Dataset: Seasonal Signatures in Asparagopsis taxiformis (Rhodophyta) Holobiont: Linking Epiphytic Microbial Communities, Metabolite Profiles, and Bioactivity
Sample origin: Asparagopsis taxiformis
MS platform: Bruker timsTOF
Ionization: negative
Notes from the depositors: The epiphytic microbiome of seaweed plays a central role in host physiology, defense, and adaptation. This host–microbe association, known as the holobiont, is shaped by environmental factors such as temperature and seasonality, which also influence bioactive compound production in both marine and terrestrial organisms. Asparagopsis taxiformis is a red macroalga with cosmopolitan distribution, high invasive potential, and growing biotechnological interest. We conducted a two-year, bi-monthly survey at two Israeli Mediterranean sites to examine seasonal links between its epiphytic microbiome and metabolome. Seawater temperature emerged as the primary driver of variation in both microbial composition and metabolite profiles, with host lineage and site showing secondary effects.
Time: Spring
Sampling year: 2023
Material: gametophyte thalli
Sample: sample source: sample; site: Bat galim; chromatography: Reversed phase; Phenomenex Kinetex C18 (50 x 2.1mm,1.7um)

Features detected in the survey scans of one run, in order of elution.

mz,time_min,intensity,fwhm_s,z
178.8446,3.24,1.6e3,47,-
176.9362,3.36,1.6e3,8,-
116.9509,3.48,1.3e3,12,-
304.6808,3.50,1.1e3,7,-
252.8104,3.51,5.9e3,64,-
328.8804,3.53,2.8e3,171,-
178.8446,3.55,1.5e3,4,-
394.8519,3.58,2.1e3,166,-
194.8765,3.58,1.4e3,10,-
308.8369,3.67,1.7e3,22,-
276.8006,3.67,1.1e3,12,-
226.8332,3.68,1.2e3,5,-
294.8219,3.74,1.3e3,5,-
141.0173,3.80,2.6e3,467,-
292.8464,3.89,4.6e3,46,-
272.8237,3.94,6.0e3,27,-
296.8424,3.94,3.3e3,46,-
338.8344,3.99,3.5e3,48,-
336.8365,4.01,1.8e3,38,-
340.8322,4.03,1.8e3,40,-
372.8239,4.04,2.3e3,21,-
466.6652,4.10,3.5e3,34,-
547.6242,4.11,1.2e3,9,-
543.6271,4.13,2.9e3,20,-
416.6810,4.13,2.1e3,45,-
240.8237,4.15,3.4e3,19,-
541.6297,4.15,1.7e3,12,-
400.8692,4.15,1.6e3,86,-
288.8881,4.15,1.4e3,11,-
464.6676,4.17,3.5e3,36,-
545.6250,4.17,2.6e3,23,-
138.0199,4.17,2.4e3,15,-
238.8263,4.18,4.1e3,21,-
420.6769,4.18,2.0e3,43,-
236.8288,4.20,2.3e3,24,-
418.6791,4.22,2.6e3,56,-
230.8312,4.22,1.5e3,20,-
278.8084,4.23,2.9e3,18,-
310.8385,4.23,1.7e3,32,-
276.8108,4.27,3.2e3,12,-
420.1885,4.30,2.6e3,7,-
530.5928,4.32,1.2e3,8,-
532.5901,4.34,2.7e3,18,-
534.5882,4.34,2.5e3,17,-
354.7842,4.36,1.9e3,41,-
462.6696,4.36,1.5e3,24,-
276.8184,4.39,1.5e3,19,-
468.6637,4.39,1.5e3,25,-
312.7734,4.42,2.0e3,52,-
226.8742,4.42,1.4e3,14,-
340.7684,4.44,1.2e3,11,-
332.8390,4.46,1.1e3,11,-
310.7758,4.48,2.3e3,55,-
280.7789,4.54,5.4e3,18,-
286.7714,4.54,4.8e3,17,-
293.7684,4.54,1.5e3,24,-
324.7565,4.56,1.5e3,10,-
426.7517,4.56,1.3e3,4,-
322.7582,4.58,4.4e3,15,-
295.7665,4.58,1.5e3,24,-
118.8906,4.58,1.3e3,9,-
320.7602,4.60,3.8e3,17,-
545.6662,4.60,1.9e3,30,-
318.7624,4.60,1.4e3,12,-
352.7862,4.61,1.6e3,37,-
338.7704,4.61,1.4e3,24,-
547.6637,4.63,2.2e3,41,-
549.6616,4.65,1.3e3,13,-
448.7710,4.69,1.5e3,24,-
344.7815,4.71,2.0e3,68,-
324.8547,4.73,2.0e3,8,-
143.1080,4.73,1.8e3,10,-
364.7319,4.75,1.6e3,14,-
560.6674,4.75,1.6e3,6,-
144.9651,4.75,1.5e3,59,-
424.6687,4.77,4.0e3,8,-
422.6710,4.77,2.7e3,15,-
426.6666,4.77,2.6e3,12,-
366.7300,4.77,2.1e3,12,-
332.7416,4.77,1.3e3,6,-
438.6659,4.79,5.8e3,9,-
442.6619,4.79,5.8e3,9,-
330.7439,4.79,1.8e3,5,-
242.1771,4.81,5.8e3,8,-
142.9176,4.81,2.7e3,120,-
178.8446,4.83,3.2e3,91,-
593.6116,4.86,3.1e3,28,-
209.1554,4.88,3.7e3,11,-
253.1453,4.88,2.7e3,16,-
354.8301,4.88,1.8e3,5,-
436.7362,4.88,1.5e3,6,-
390.7436,4.88,1.5e3,18,-
589.6161,4.90,2.9e3,34,-
386.7469,4.90,1.8e3,16,-
388.7452,4.92,2.1e3,30,-
372.7321,4.92,2.1e3,23,-
376.7280,4.92,1.8e3,22,-
591.6140,4.95,3.9e3,33,-
118.8908,4.95,2.2e3,22,-
138.8755,4.97,1.4e3,41,-
284.7415,4.99,3.6e3,19,-
184.8836,4.99,2.4e3,52,-
169.1238,4.99,1.7e3,8,-
436.7720,5.01,5.9e3,7,-
516.8570,5.01,5.9e3,18,-
386.7883,5.01,5.0e3,5,-
392.7823,5.01,4.5e3,7,-
436.9305,5.01,1.7e3,21,-
346.7797,5.01,1.7e3,58,-
226.8744,5.01,1.4e3,44,-
334.7269,5.01,1.4e3,22,-
518.8553,5.04,3.0e3,18,-
514.8589,5.04,2.9e3,23,-
428.8219,5.06,4.7e3,8,-
430.8199,5.06,3.0e3,11,-
426.8233,5.06,2.5e3,5,-
118.9118,5.08,2.5e3,143,-
476.7673,5.08,2.0e3,7,-
499.7547,5.08,1.7e3,17,-
224.8767,5.08,1.7e3,113,-
474.7696,5.10,5.5e3,10,-
120.9098,5.10,2.8e3,199,-
470.7724,5.10,2.6e3,5,-
280.9118,5.10,2.3e3,25,-
496.7550,5.10,2.3e3,23,-
140.9197,5.13,2.8e3,100,-
502.7485,5.13,1.9e3,21,-
328.7834,5.13,1.1e3,7,-
500.7508,5.15,4.5e3,27,-
282.9099,5.15,2.6e3,17,-
294.8447,5.15,1.6e3,12,-
497.7567,5.15,1.5e3,10,-
498.7530,5.18,4.6e3,31,-
346.7391,5.20,3.9e3,15,-
348.7372,5.20,3.6e3,14,-
344.7405,5.20,1.5e3,8,-
261.0601,5.20,1.5e3,25,-
299.0454,5.20,1.4e3,14,-
514.6815,5.22,2.0e3,16,-
329.2339,5.22,1.4e3,8,-
284.7368,5.25,2.2e3,15,-
518.6774,5.25,1.9e3,8,-
330.7624,5.25,1.7e3,30,-
470.6108,5.25,1.5e3,13,-
290.8487,5.25,1.4e3,41,-
516.6808,5.27,2.1e3,15,-
622.5232,5.27,1.9e3,21,-
312.8228,5.27,1.5e3,12,-
504.5774,5.29,4.8e3,9,-
502.5798,5.29,4.5e3,11,-
418.7608,5.29,4.2e3,7,-
376.7683,5.29,4.1e3,5,-
420.7589,5.29,3.9e3,7,-
374.7704,5.29,3.9e3,7,-
432.6946,5.29,3.1e3,43,-
506.5752,5.29,2.6e3,8,-
500.5814,5.29,2.5e3,5,-
388.6863,5.29,2.0e3,38,-
394.7260,5.29,1.8e3,8,-
241.0753,5.29,1.4e3,16,-
416.6808,5.31,5.4e3,40,-
460.6541,5.31,5.1e3,5,-
374.7335,5.31,4.4e3,11,-
554.5974,5.31,3.1e3,5,-
221.0678,5.31,1.9e3,27,-
536.6851,5.31,1.9e3,5,-
668.5286,5.31,1.7e3,7,-
103.0039,5.31,1.6e3,37,-
620.5256,5.31,1.6e3,23,-
604.5123,5.31,1.6e3,16,-
552.5994,5.33,3.5e3,5,-
392.6824,5.33,2.3e3,36,-
230.8719,5.33,1.5e3,21,-
180.8426,5.36,3.1e3,96,-
414.6835,5.36,2.2e3,42,-
600.5170,5.36,1.9e3,19,-
472.6081,5.36,1.4e3,15,-
308.7599,5.38,3.0e3,32,-
240.0794,5.38,2.7e3,31,-
434.6926,5.38,2.3e3,42,-
618.5279,5.38,1.3e3,18,-
440.1829,5.40,2.9e3,10,-
448.6468,5.40,2.7e3,13,-
602.5144,5.40,2.5e3,28,-
369.6805,5.40,2.0e3,40,-
546.1144,5.40,1.6e3,5,-
764.3654,5.40,1.3e3,10,-
333.2112,5.42,5.4e3,12,1
500.6850,5.42,5.0e3,9,-
438.7245,5.42,3.9e3,6,-
436.7279,5.42,3.5e3,8,-
498.1269,5.42,3.4e3,7,-
310.7581,5.42,3.3e3,36,-
498.6864,5.42,3.2e3,18,-
500.1246,5.42,3.2e3,7,-
623.5186,5.42,2.8e3,10,-
625.5166,5.42,2.8e3,7,-
450.6436,5.42,2.3e3,10,-
430.6966,5.42,2.2e3,38,-
350.8521,5.42,2.1e3,11,-
